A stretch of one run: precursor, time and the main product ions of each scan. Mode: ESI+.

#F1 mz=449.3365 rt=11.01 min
strong (>30%): 59.0638 449.3403
medium (5-30%): 102.1285
weak (<5%): 88.1051 350.3427 366.2119 366.2592 379.9236 414.3412

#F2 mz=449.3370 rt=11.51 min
strong (>30%): 59.0628 449.3409
medium (5-30%): 102.1288
weak (<5%): 88.1146 261.1292 366.2077 431.1032

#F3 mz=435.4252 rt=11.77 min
strong (>30%): 88.1127 352.1953 435.4289
medium (5-30%): 348.2104 348.3237 352.1568 418.2531
weak (<5%): 84.0816 89.1156 102.1283 127.0863 309.1566 310.1476 334.1407 334.1923 348.3073 352.1686 355.2721 375.0838 375.2256 375.2598 393.2503 399.8425 400.3304 417.2925 417.3271 418.3311

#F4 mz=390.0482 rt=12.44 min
strong (>30%): 88.1137 276.8975 294.9156 304.9685 348.9917 355.2843 373.3179
medium (5-30%): 102.1276 107.9685 128.9546 239.0579 264.0237 303.1769 307.1473 312.9314 329.8624 329.8835 329.9054 329.9398 329.9623 330.2521 346.0117 346.0315 348.1937 349.0567 355.0754 373.1757 373.1866

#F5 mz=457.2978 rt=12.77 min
strong (>30%): 88.1127 397.2929
medium (5-30%): 102.1293 155.0304 173.0404 285.1648 415.3014 416.2705 440.2672
weak (<5%): 89.1167 103.1322 128.9531 180.9786 198.9890 263.0169 292.8736 311.1188 345.9373 352.9955 372.1802 374.9750 378.9072 379.9093 396.9108 397.0606 413.0094 415.2747 440.2983

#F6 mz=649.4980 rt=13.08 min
strong (>30%): 562.4003 649.4949
medium (5-30%): 88.1127
weak (<5%): 259.1468 589.8773

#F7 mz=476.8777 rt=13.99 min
strong (>30%): 88.1150 128.9559 263.0162 269.0338 329.8573 347.9910 356.9310 394.2034 398.8506 414.8399 416.8571 416.9274 416.9561 416.9922 432.9789 440.8857 460.2812
medium (5-30%): 105.0313 269.0000 296.9086 310.1553 313.0148 372.9376 373.0044 416.8439 433.0275 433.0489 458.8939

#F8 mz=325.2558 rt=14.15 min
strong (>30%): 88.1133
medium (5-30%): 208.1687 223.1069 238.1556 242.1853 264.9861
weak (<5%): 84.0825 102.1285 127.0868 139.0135 180.1740 181.0602 196.1090 196.1409 222.9782 224.0678 224.1052 224.1367 224.1754 238.1227 242.1220 265.1749 265.9540 266.1833 283.1771 307.2147 308.1563 308.2580

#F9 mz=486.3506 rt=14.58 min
strong (>30%): 88.1134 486.3534
weak (<5%): 59.0628 89.1169 102.1262 128.9570 227.0557 269.1071 354.0872 399.2403 399.2627

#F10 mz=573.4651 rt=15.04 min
strong (>30%): 573.4623
medium (5-30%): 59.0631
weak (<5%): 88.1141 102.1321 252.9849 253.9905 355.2877 383.3172 412.3448 413.2659 415.2784 453.1808 513.1689 538.3252 538.4886 556.3233 556.3549

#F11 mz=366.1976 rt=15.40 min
strong (>30%): 88.1130 279.0931 366.1980
medium (5-30%): 201.0462
weak (<5%): 84.0813 102.1282 181.0584 223.1071 263.0139 279.1821 282.1832 283.1769 324.1888 331.2512 349.1931 349.2630 349.2945

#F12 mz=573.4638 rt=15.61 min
strong (>30%): 573.4619
medium (5-30%): 59.0627
weak (<5%): 88.1129 182.1647 252.9804 253.9882 356.2863 384.3292 413.2749 415.2690 513.1829 513.2114 522.2974 538.3248 556.3474

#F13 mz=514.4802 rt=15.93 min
strong (>30%): 88.1133 413.2646 514.4802
weak (<5%): 102.1283 116.1440 124.0888 240.9499 454.2243 456.3505 497.4689

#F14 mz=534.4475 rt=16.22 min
strong (>30%): 517.4156 534.4437
medium (5-30%): 88.1130 143.0156 143.1183 144.0184 145.0120 330.2178 331.2136 397.0439 427.0926 439.1265 517.2302
weak (<5%): 102.1287 143.1548 144.1134 163.0218 329.2130 369.0126 411.0969 413.2699 447.2544 463.2666 499.2198 516.1745 517.2756 517.3337 517.3629

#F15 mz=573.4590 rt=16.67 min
strong (>30%): 573.4600
medium (5-30%): 59.0631
weak (<5%): 88.1114 182.1680 183.1701 252.9727 355.2846 356.2875 413.2692 440.3834 455.2204 513.1534 513.1981 532.3230

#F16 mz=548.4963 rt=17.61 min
strong (>30%): 149.0598 419.3509 475.4139 548.5017
medium (5-30%): 107.0495 163.1112 167.0701 489.2486 531.4757
weak (<5%): 88.1129 102.1278 121.0639 205.1225 219.1747 317.1062 513.4150

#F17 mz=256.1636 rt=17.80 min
strong (>30%): 163.0748 239.1426
medium (5-30%): 59.0532 85.0393 88.1144 105.0345 127.0870 155.0814 197.0891 214.1553
weak (<5%): 59.0638 60.0808 77.0431 84.0792 89.0599 101.1098 102.0925 113.9496 119.0863 121.0289 127.0544 133.0866 152.0333 152.0690 154.9784 169.1013 173.1257 188.0279

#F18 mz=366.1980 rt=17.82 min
strong (>30%): 88.1130 279.0927 366.1992
medium (5-30%): 201.0452
weak (<5%): 84.0822 102.1273 138.0200 139.0114 164.9194 181.0564 181.0683 223.1087 279.1763 282.1833 283.1455 283.1658 283.2122 306.1509 313.2587 324.1995 325.1791 331.2404 331.3161 331.9469 349.2466

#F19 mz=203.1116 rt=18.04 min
strong (>30%): 82.9993 101.0091 143.0541 203.1141
medium (5-30%): 70.0643 101.9485 102.0914 111.0070 125.0245 128.9537 142.9737 143.0186 143.0374 151.0800 161.0651 161.0929 161.9660 173.1075 185.0800 186.1080 188.1310
weak (<5%): 59.0626 102.1272 124.0228 143.9936 144.0532 161.0987 185.1283

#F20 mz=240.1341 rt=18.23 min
strong (>30%): 127.0867 240.1340
medium (5-30%): 85.0409 180.9780 198.0888 198.1191
weak (<5%): 84.0832 88.1132 89.0589 98.9746 111.0572 114.0290 139.1217 149.0244 153.1026 155.1152 156.0790 157.1322 157.9772 158.0139 164.0799 181.0951 195.1220 199.0411 212.1462 223.1162 223.1510 223.1612

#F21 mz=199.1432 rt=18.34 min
strong (>30%): 98.9765 140.0022 157.9751 158.0114 199.1432
medium (5-30%): 97.9954 99.0145 113.9888 115.0281 115.0488 116.9474 129.1038 138.9682 140.0369 157.0989 158.0434 180.9781
weak (<5%): 54.9897 56.9696 74.0982 84.0823 87.0576 98.0359 114.0315 130.9649 157.1256 157.1392 181.1110

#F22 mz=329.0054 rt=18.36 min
strong (>30%): 98.9847 174.9912 252.9962 329.0089
medium (5-30%): 88.1134 102.1283 176.9854 250.9958 269.1946 270.1484 312.1539
weak (<5%): 59.0612 100.9883 101.1067 183.0746 199.0759 200.1411 213.1309 244.0817 247.0044 268.9977 284.8939 312.1770 312.3272

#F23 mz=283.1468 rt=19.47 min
strong (>30%): 102.9689 114.9613 162.9889 171.0235 196.1455
medium (5-30%): 84.0824 88.1129 96.9516 127.0851 139.0166 154.0963 163.0251 180.9770 181.0601 182.0813 182.0972 182.1266 198.1597 223.0091 223.0455 223.1027 224.1025 224.1433 227.0867 241.1248 241.1552 265.1660 266.1483

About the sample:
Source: Homo sapiens
Study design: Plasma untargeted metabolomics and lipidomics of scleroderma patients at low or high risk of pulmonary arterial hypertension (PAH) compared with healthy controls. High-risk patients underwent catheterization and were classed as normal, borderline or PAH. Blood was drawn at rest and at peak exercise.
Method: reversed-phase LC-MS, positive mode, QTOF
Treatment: peak exercise
Clinical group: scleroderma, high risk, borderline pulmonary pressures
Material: plasma
Dataset: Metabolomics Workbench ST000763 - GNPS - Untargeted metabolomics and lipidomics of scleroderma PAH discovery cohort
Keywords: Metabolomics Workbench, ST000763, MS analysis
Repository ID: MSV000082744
